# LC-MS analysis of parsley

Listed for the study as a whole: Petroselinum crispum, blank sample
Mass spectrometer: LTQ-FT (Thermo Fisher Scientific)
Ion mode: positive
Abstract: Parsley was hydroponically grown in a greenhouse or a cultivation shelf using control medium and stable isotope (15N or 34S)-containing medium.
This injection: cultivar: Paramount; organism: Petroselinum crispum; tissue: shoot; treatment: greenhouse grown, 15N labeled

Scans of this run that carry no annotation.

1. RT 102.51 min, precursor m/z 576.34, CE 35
#mass	norm. int. [%]
162.99	11
164.01	9
165.08	5
177.04	7
190.90	33
192.01	11
193.11	5
207.06	81
208.06	55
209.09	20
219.01	32
220.05	22
221.07	14
222.08	5
234.90	12
236.09	5
251.08	100
252.10	84
253.04	31
263.02	39
264.03	37
265.03	16
278.97	18
279.94	10
294.96	15
295.98	13
297.03	7
306.90	10
307.95	7
339.03	5
339.87	5
350.81	5
351.88	13
468.93	18
469.83	37
470.90	8

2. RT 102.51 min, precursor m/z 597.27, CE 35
#mass	norm. int. [%]
391.46	100
428.03	52
553.29	90

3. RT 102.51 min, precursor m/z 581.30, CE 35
#mass	norm. int. [%]
319.23	1
581.36	100

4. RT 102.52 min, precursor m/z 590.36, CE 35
#mass	norm. int. [%]
175.10	10
177.06	3
190.98	42
203.03	5
206.97	100
219.08	69
221.08	20
233.16	3
235.20	3
237.20	3
238.53	4
251.14	79
259.13	2
261.01	3
263.00	66
264.97	11
277.92	2
279.11	17
295.07	11
306.77	7
307.38	2
309.52	3
325.12	2
339.02	3
351.14	7
379.40	7
380.59	2
469.02	3
472.26	1
478.38	2
501.41	3
531.44	5
533.45	4
546.46	1
571.63	7

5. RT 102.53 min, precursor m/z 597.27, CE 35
#mass	norm. int. [%]
367.27	56
384.38	100
454.70	60
524.66	18
580.75	73
597.50	31

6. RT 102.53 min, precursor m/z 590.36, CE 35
#mass	norm. int. [%]
173.12	3
175.10	10
176.95	5
185.17	2
191.11	43
192.89	2
203.08	3
207.03	96
218.39	5
219.01	28
221.14	32
235.14	9
237.06	4
238.72	4
248.70	2
251.04	100
259.33	2
263.06	79
264.86	5
279.04	13
290.99	3
293.24	3
294.99	9
306.69	9
307.29	2
309.25	2
321.20	2
336.90	2
350.41	2
351.10	6
353.06	2
394.61	3
468.77	9
531.53	2
556.60	2
572.67	2

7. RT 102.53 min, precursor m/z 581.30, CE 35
#mass	norm. int. [%]
319.18	1
581.36	100

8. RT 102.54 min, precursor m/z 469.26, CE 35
#mass	norm. int. [%]
207.12	47
229.30	76
243.18	45
245.34	27
251.27	58
267.16	100
301.25	34
309.25	48
313.40	48
389.26	89
408.90	41
423.44	68
426.36	47
450.33	31

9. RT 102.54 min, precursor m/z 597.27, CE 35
#mass	norm. int. [%]
213.34	40
236.16	29
251.24	57
336.58	27
425.28	19
461.34	37
477.53	37
487.43	59
556.43	25
581.54	100

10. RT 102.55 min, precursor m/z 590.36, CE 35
#mass	norm. int. [%]
170.98	1
175.09	6
177.06	11
188.92	3
191.08	31
192.80	1
203.11	5
205.16	2
207.00	97
219.03	36
221.15	21
235.22	8
237.00	1
249.15	1
251.08	100
258.99	1
263.05	56
265.17	1
279.01	12
294.92	9
307.02	10
337.31	1
338.79	2
349.06	1
350.50	3
351.29	1
379.03	3
394.25	1
468.09	2
469.07	10
544.45	1

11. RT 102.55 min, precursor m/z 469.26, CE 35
#mass	norm. int. [%]
335.36	86
355.46	24
369.42	100
413.46	77
469.11	53

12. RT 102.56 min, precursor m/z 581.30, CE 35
#mass	norm. int. [%]
581.32	100

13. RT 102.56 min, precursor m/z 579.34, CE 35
#mass	norm. int. [%]
163.10	8
164.95	14
177.05	9
190.99	28
192.03	15
193.03	17
206.99	51
208.06	44
209.00	75
210.04	19
218.96	18
219.94	17
220.97	31
222.05	12
251.00	62
252.11	63
253.07	100
254.09	31
263.01	21
264.01	19
265.05	39
266.10	13
278.98	16
279.95	11
280.89	8
294.88	8
296.10	8
297.00	18
308.94	8
339.67	7
340.79	7
352.81	10
469.04	16
469.99	10
470.88	34
471.91	12

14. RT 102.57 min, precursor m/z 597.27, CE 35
#mass	norm. int. [%]
266.16	27
400.89	100
412.33	56
507.69	57
580.98	61

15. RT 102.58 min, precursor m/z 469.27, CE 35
#mass	norm. int. [%]
210.92	100
411.38	87
427.46	52
452.50	78

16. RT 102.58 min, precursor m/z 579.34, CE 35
#mass	norm. int. [%]
163.08	10
165.11	13
177.10	9
190.92	28
192.06	14
192.98	13
206.98	47
208.13	48
208.99	73
210.09	14
218.97	19
220.07	13
221.00	29
222.07	10
235.00	11
251.00	66
252.05	65
252.99	100
254.11	21
262.96	26
264.05	22
265.05	45
266.09	10
278.93	15
279.94	9
280.95	9
294.90	12
296.22	13
296.97	12
308.94	12
340.85	9
352.95	15
468.84	11
469.84	10
470.76	48
471.90	12

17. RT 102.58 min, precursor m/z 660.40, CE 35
#mass	norm. int. [%]
218.89	15
220.18	12
251.02	21
252.79	11
263.27	18
265.46	6
275.20	7
294.09	4
295.21	20
308.53	5
321.36	5
323.08	8
326.00	5
326.99	4
350.71	5
368.65	8
426.34	5
448.81	8
451.31	6
460.94	8
468.47	16
469.08	12
489.58	14
537.35	5
542.39	8
544.61	4
576.35	9
578.34	8
596.64	5
600.59	6
601.51	10
615.30	23
616.12	18
623.84	21
641.42	100
642.35	42

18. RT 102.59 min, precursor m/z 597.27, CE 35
#mass	norm. int. [%]
507.76	67
540.47	100
581.64	40

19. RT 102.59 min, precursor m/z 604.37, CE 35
#mass	norm. int. [%]
175.05	9
191.07	22
203.15	17
205.29	4
207.09	100
219.14	30
221.10	9
251.04	78
263.19	37
265.31	5
266.21	7
338.78	12
350.98	8
381.70	2
393.34	3
395.19	4
427.18	3
506.36	4
544.59	5
562.57	4
585.64	3
604.21	5

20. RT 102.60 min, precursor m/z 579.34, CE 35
#mass	norm. int. [%]
164.04	8
165.07	17
190.95	30
191.96	16
193.02	15
207.00	46
208.01	45
208.97	84
210.07	23
218.94	20
220.14	20
221.06	28
222.03	10
235.10	13
251.03	71
252.15	71
252.99	100
254.06	31
262.96	22
263.98	26
265.05	49
266.08	15
278.85	18
279.92	10
280.99	8
294.93	9
295.94	10
296.85	14
309.05	10
340.09	8
351.92	10
352.87	14
468.88	12
470.08	24
470.97	33
472.05	10

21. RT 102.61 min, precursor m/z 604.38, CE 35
#mass	norm. int. [%]
176.92	19
189.10	12
191.10	13
207.03	61
219.06	60
221.30	15
234.95	11
245.11	13
251.09	100
263.14	24
279.01	28
293.18	7
294.38	4
295.03	15
297.17	6
306.96	22
309.10	14
338.95	14
350.67	6
394.48	2
424.46	6
437.20	5
468.74	4
560.73	5
604.31	4

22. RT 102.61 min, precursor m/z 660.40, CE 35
#mass	norm. int. [%]
207.25	7
209.35	9
221.07	14
247.22	14
251.11	34
256.27	12
281.31	15
295.14	11
309.32	15
317.19	15
331.00	9
351.03	20
401.54	11
427.02	29
436.36	11
469.03	83
473.38	14
486.64	13
531.37	13
534.35	19
559.56	19
571.54	8
573.40	7
596.55	12
599.17	14
600.39	10
601.13	8
613.89	10
615.35	69
616.27	62
618.07	7
625.36	21
627.98	18
641.20	100
642.19	97
642.97	27

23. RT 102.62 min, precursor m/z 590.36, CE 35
#mass	norm. int. [%]
175.02	10
176.35	2
177.00	8
178.00	3
188.96	2
191.01	38
192.00	11
204.19	3
207.04	100
208.09	59
219.06	32
220.04	25
221.11	14
222.13	11
235.07	8
236.41	8
251.04	97
252.16	62
262.97	51
264.00	45
265.25	6
279.04	11
280.06	4
295.12	6
296.17	11
307.00	6
308.07	8
338.59	8
339.72	4
347.95	2
351.82	8
379.18	3
384.30	2
469.39	13
533.59	2
573.59	2

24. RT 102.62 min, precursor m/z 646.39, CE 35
#mass	norm. int. [%]
375.19	25
394.42	15
403.18	60
449.60	36
558.43	25
587.18	23
611.28	25
627.47	54
628.64	100

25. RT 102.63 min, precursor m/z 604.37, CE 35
#mass	norm. int. [%]
174.94	2
177.11	10
189.18	3
191.00	19
203.27	3
207.01	98
219.09	27
221.19	15
233.62	1
234.75	6
237.27	3
251.09	100
263.05	53
265.03	5
279.16	4
291.37	4
294.35	2
295.10	8
307.09	10
338.00	3
338.63	2
351.23	2
394.61	4
420.30	3
428.56	4
468.44	4
469.17	3
505.41	1
544.64	2
585.90	2

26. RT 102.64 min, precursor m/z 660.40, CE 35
#mass	norm. int. [%]
191.24	25
193.03	8
206.62	12
234.79	7
251.21	36
263.10	12
278.79	7
295.26	9
299.34	9
306.53	23
308.40	19
357.43	17
360.25	7
421.28	7
426.98	14
448.20	11
463.58	19
468.67	45
469.34	19
480.31	9
514.39	8
527.73	8
541.31	12
542.44	20
572.62	14
575.48	12
595.64	13
602.13	14
602.76	8
615.44	14
616.26	23
617.49	18
626.31	9
627.35	19
641.65	41
642.49	100

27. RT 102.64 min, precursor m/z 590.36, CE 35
#mass	norm. int. [%]
175.11	6
177.04	4
178.06	5
191.10	38
192.06	16
203.00	7
203.94	4
206.94	100
208.08	67
218.88	28
220.03	23
221.10	19
222.09	24
234.97	7
235.92	3
236.86	4
249.10	3
250.99	73
252.09	75
263.09	42
264.10	48
265.11	4
266.01	3
278.90	12
280.11	6
294.84	7
295.95	16
307.10	7
308.16	2
337.36	2
340.14	3
351.22	2
352.00	7
379.63	2
469.69	11
574.39	3

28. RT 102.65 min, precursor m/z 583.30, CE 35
#mass	norm. int. [%]
582.33	100
583.44	6

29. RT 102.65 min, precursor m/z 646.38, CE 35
#mass	norm. int. [%]
258.35	25
389.41	19
393.36	19
503.44	15
583.92	17
585.70	26
587.61	22
588.72	38
628.68	100
629.49	36

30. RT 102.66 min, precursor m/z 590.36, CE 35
#mass	norm. int. [%]
175.01	17
176.16	3
176.98	12
177.99	7
184.98	2
191.06	45
192.02	19
203.62	3
206.97	97
208.06	53
219.22	20
220.11	21
221.08	9
222.13	23
234.91	4
235.90	6
237.01	4
250.99	100
252.09	66
262.57	9
263.21	29
263.97	28
265.88	3
279.09	8
294.89	9
296.19	4
307.17	9
308.08	8
310.08	4
337.13	2
338.62	4
351.14	3
468.54	5
469.77	5
497.69	2
573.55	3

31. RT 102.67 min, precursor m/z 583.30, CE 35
#mass	norm. int. [%]
582.36	100
583.37	7

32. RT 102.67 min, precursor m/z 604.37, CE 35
#mass	norm. int. [%]
175.03	5
177.16	7
191.12	18
202.80	8
206.90	61
208.03	25
219.05	18
220.08	6
221.11	10
222.09	5
234.93	18
236.16	3
250.94	100
251.89	31
263.04	25
263.97	4
265.18	8
279.13	7
280.18	5
295.06	10
306.88	11
338.26	6
344.20	3
351.87	18
394.98	13
399.37	5
421.20	3
427.08	4
455.59	6
489.59	4
504.46	5
543.35	7
544.73	4
545.70	12
587.48	14
604.41	9

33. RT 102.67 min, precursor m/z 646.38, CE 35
#mass	norm. int. [%]
190.84	20
297.96	11
310.23	13
316.46	12
334.36	20
338.22	23
338.88	9
350.30	18
351.18	17
363.30	17
367.56	30
370.18	28
394.09	27
450.29	17
452.69	35
466.72	25
515.49	14
534.26	14
535.78	27
557.70	21
558.45	21
586.49	25
587.44	70
589.35	18
598.49	9
600.82	9
627.59	100
628.45	69
631.22	44

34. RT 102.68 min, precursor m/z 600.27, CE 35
#mass	norm. int. [%]
177.09	18
247.19	12
261.21	14
279.10	9
291.32	10
335.54	19
372.35	10
379.63	14
390.05	29
432.23	30
441.38	12
503.24	15
525.38	45
538.44	13
554.24	13
558.29	14
559.40	20
568.09	23
570.03	14
572.11	13
581.56	100

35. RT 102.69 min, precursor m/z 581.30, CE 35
#mass	norm. int. [%]
192.89	16
208.98	59
257.17	83
258.13	26
270.93	20
277.04	32
281.33	16
291.56	21
297.26	17
301.21	30
302.33	22
309.99	22
315.71	17
319.13	100
320.10	92
321.50	27
329.48	40
361.29	50
367.42	41
369.45	54
375.43	24
377.37	17
396.28	26
432.13	46
434.61	17
455.38	20
460.99	26
473.52	18
484.40	18
486.22	32
494.61	16
509.34	57
519.66	25
523.38	71
564.78	60
565.40	30

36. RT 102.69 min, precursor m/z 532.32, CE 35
#mass	norm. int. [%]
158.99	3
163.07	38
177.05	3
191.11	6
207.00	100
219.06	2
221.05	2
234.47	1
235.07	3
249.00	1
251.05	35
263.08	25
294.84	24
307.01	3
335.16	2
338.91	2
350.44	1
351.07	6
382.69	8
424.28	9
425.05	30

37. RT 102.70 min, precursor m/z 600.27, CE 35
#mass	norm. int. [%]
196.29	9
197.17	22
203.50	7
207.18	13
257.32	12
259.40	25
273.39	8
328.36	19
333.17	7
337.58	11
355.28	7
369.57	20
378.37	22
389.36	23
399.59	20
426.33	7
433.30	8
447.96	13
457.61	20
490.51	8
505.38	15
508.74	51
512.39	15
516.19	10
537.05	7
541.43	8
551.28	17
555.29	11
563.47	23
564.47	27
568.38	12
572.73	32
581.44	44
582.45	100
585.31	17
591.13	12

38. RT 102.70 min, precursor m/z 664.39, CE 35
#mass	norm. int. [%]
191.04	3
207.05	5
219.03	5
221.08	27
235.05	6
251.04	7
263.08	6
265.04	2
279.07	2
294.96	1
306.94	2
309.08	2
323.00	4
367.03	2
385.17	2
495.29	4
551.21	35
552.27	7
607.30	100
608.31	13
645.49	2
646.69	14

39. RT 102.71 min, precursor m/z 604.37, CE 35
#mass	norm. int. [%]
185.03	21
207.07	8
218.98	11
234.85	7
250.82	50
271.48	6
298.59	10
319.19	7
344.18	13
347.48	7
399.27	12
447.12	7
491.31	8
493.06	8
513.49	11
518.46	7
531.92	31
532.70	14
542.31	6
544.52	11
545.25	15
546.30	15
547.15	23
549.52	5
550.46	8
560.93	8
561.93	20
586.46	17
587.49	65
604.45	100

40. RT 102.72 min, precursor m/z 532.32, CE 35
#mass	norm. int. [%]
159.04	2
163.00	36
175.00	1
177.08	2
191.03	5
207.03	100
219.03	4
221.08	2
234.92	4
251.02	40
263.10	25
294.24	3
294.96	20
306.98	3
334.92	2
338.56	1
350.38	1
350.99	6
382.88	5
424.11	5
424.98	30
